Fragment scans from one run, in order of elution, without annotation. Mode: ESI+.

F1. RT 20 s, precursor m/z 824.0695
tall at m/z 203.052	644.013.
medium at m/z 200.238.
short at m/z 204.059	645.016.

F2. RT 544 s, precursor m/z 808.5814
tall at m/z 184.073.
medium at m/z 808.584.
short at m/z 146.983	603.539	625.514	749.509.

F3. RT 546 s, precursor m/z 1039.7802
tall at m/z 306.279	1039.781.
medium at m/z 307.284.
short at m/z 239.236	263.234	279.228	304.261	308.291	335.257	337.275	338.275	340.284	341.292	402.295	599.500	600.508	601.496	633.514	808.562	897.691.

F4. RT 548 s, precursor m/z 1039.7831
tall at m/z 306.278	1039.778.
medium at m/z 307.282	337.275	338.279.
short at m/z 263.234	279.231	308.287	339.278	340.283	341.289	353.272	401.283	599.502	633.513	759.543	897.693.

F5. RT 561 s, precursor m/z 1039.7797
tall at m/z 306.280	1039.778.
medium at m/z 307.282	340.289.
short at m/z 239.239	337.273	338.276	339.290	401.291	402.295	599.506	600.505	633.509	634.501	759.563	897.685	898.701.

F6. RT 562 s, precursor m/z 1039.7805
tall at m/z 306.279	1039.776.
medium at m/z 307.282	337.274.
short at m/z 239.236	263.234	279.234	338.279	339.286	340.284	341.289	599.500	600.511	633.515	634.516	759.533	897.703	898.703.

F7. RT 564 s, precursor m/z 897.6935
tall at m/z 184.073	897.693.
medium at m/z 598.491	619.469.
short at m/z 277.213	595.473	596.473	597.489	599.486	601.520	613.479	617.459	894.733.

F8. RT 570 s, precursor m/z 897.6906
tall at m/z 184.074	897.695.
medium at m/z 598.499	613.486.
short at m/z 151.115	161.134	261.222	277.220	305.978	595.469	596.478	597.481	599.511	601.521	615.500	616.514	617.450	619.467	657.590	893.712	894.720.

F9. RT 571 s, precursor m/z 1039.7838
tall at m/z 306.279	1039.777.
medium at m/z 307.282	337.274	340.285.
short at m/z 123.117	239.235	240.244	308.287	338.278	341.287	599.502	600.501	601.514	633.501	759.534	760.546	897.687.

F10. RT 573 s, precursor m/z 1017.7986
tall at m/z 337.274	617.514.
medium at m/z 239.239	313.279	338.272	339.287	371.253	383.280	389.262	401.292	575.504	599.500	618.516	719.550	999.782.
short at m/z 135.117	291.230	307.268	349.277	353.248	372.259	407.282	408.284	445.296	463.307	481.317	600.508	615.502	683.529	725.539	737.567	743.542	744.556	1000.786	1014.786	1017.810.

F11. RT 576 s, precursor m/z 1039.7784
tall at m/z 306.279	1039.781.
medium at m/z 307.281	337.273.
short at m/z 308.288	338.274	339.285	340.286	341.289	401.292	402.286	575.502	599.495	600.504	633.510	759.556	897.698	898.693.

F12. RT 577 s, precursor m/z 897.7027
tall at m/z 184.073	897.693.
medium at m/z 597.490	598.494	619.470.
short at m/z 123.115	147.116	261.225	277.220	305.984	307.262	575.497	595.478	596.470	599.499	601.511	602.518	613.486	614.493	615.496	893.723	894.725	895.724.

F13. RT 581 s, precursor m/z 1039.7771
tall at m/z 306.281	1039.780.
medium at m/z 307.281	337.276	340.284.
short at m/z 239.234	240.241	263.238	279.236	306.237	338.279	339.279	341.293	401.291	599.500	600.507	601.516	618.524	633.509	759.538	760.550	897.701	898.687.

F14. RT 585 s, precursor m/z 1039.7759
tall at m/z 306.279	1039.780.
medium at m/z 307.284	337.275	340.285.
short at m/z 239.238	240.238	263.239	279.236	308.276	338.278	339.284	340.255	341.288	353.279	599.500	600.494	617.516	618.507	633.513	634.519	635.507	759.546	760.545	897.697	898.701	899.701.

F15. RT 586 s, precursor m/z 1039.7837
tall at m/z 306.280	1039.777.
medium at m/z 307.283	337.276	340.284.
short at m/z 239.236	240.243	263.240	279.229	313.273	338.277	341.291	402.290	599.501	600.509	601.502	616.508	633.488	759.538	897.697	898.695.

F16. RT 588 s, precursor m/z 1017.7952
tall at m/z 337.274	617.513.
medium at m/z 239.237	313.276	338.279	339.288	371.256	389.272	401.287	407.279	599.500	618.518	619.525	725.539	743.544	999.779.
short at m/z 261.221	263.241	303.233	307.261	314.276	353.248	383.283	390.274	445.292	481.315	575.505	576.510	701.535	707.523	737.572	744.562	982.794	1000.787	1015.774	1017.800.

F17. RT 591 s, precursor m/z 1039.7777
tall at m/z 306.279	1039.777.
medium at m/z 337.274	340.284.
short at m/z 127.039	239.240	240.243	263.235	279.237	307.280	338.277	339.285	341.289	353.259	371.263	401.284	402.293	599.510	600.508	601.507	633.516	634.517	759.526	760.544	897.685	898.693.

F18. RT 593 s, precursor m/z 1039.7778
tall at m/z 306.280	1039.780.
medium at m/z 307.280	337.275	340.284.
short at m/z 239.237	263.238	313.276	338.280	339.281	341.293	401.296	424.215	575.502	599.505	600.509	617.514	633.503	634.529	759.547	760.547	897.696	898.695	899.698.

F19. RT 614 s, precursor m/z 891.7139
tall at m/z 891.705.
medium at m/z 317.208	595.473	597.488	598.493	613.481.
short at m/z 95.084	109.104	161.134	163.146	261.222	263.237	277.215	278.217	307.264	318.212	335.257	596.478	597.424	599.490	601.522	614.486	615.499	631.556	635.470	637.490	638.482	876.709.

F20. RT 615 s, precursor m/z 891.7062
tall at m/z 891.707.
medium at m/z 317.212	595.475	597.490	598.492	613.476.
short at m/z 109.103	151.114	161.135	243.211	261.220	263.235	277.217	278.216	307.264	317.166	317.247	318.211	335.256	337.273	575.505	576.504	596.483	599.497	601.524	611.460	612.483	614.485	615.504	635.470	637.473.

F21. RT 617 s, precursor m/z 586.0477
tall at m/z 558.019	586.045.
medium at m/z 475.988	559.028.
short at m/z 289.945	413.975	455.978.

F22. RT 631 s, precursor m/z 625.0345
tall at m/z 622.029.
medium at m/z 540.006	623.032.

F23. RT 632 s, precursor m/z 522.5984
tall at m/z 522.597.
short at m/z 270.314	381.337.

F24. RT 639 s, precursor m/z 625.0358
tall at m/z 622.029.
medium at m/z 540.006	623.031.

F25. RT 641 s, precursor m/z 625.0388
tall at m/z 622.029.
medium at m/z 540.006	623.032.
short at m/z 477.989.

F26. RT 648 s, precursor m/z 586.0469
tall at m/z 558.014	586.049.
medium at m/z 393.966	475.988	559.018.
short at m/z 413.980	455.993.

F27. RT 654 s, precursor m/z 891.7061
tall at m/z 891.704.
medium at m/z 317.210.
short at m/z 109.104	277.221	307.264	318.210	597.487	598.493	601.518	602.520	611.476	612.470	613.474	614.491	615.488	635.467	636.465	637.485.

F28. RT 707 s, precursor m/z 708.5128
tall at m/z 495.265	551.328	552.335	607.391	608.395	663.453	664.458.
medium at m/z 496.267	609.396	665.459.
short at m/z 439.203	553.338	708.510.

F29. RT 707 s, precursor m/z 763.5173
tall at m/z 101.071.
medium at m/z 102.076	184.074.
short at m/z 307.271	761.586	761.767.

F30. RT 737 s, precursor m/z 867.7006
tall at m/z 867.707.
medium at m/z 293.210.
short at m/z 307.266	575.504	576.504	584.390	588.440	597.480	611.461	612.466	821.610	826.577.

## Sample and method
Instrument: maXis
Run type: blank
Method: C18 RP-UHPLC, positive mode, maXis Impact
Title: GFOP - Food - Plate15 grain
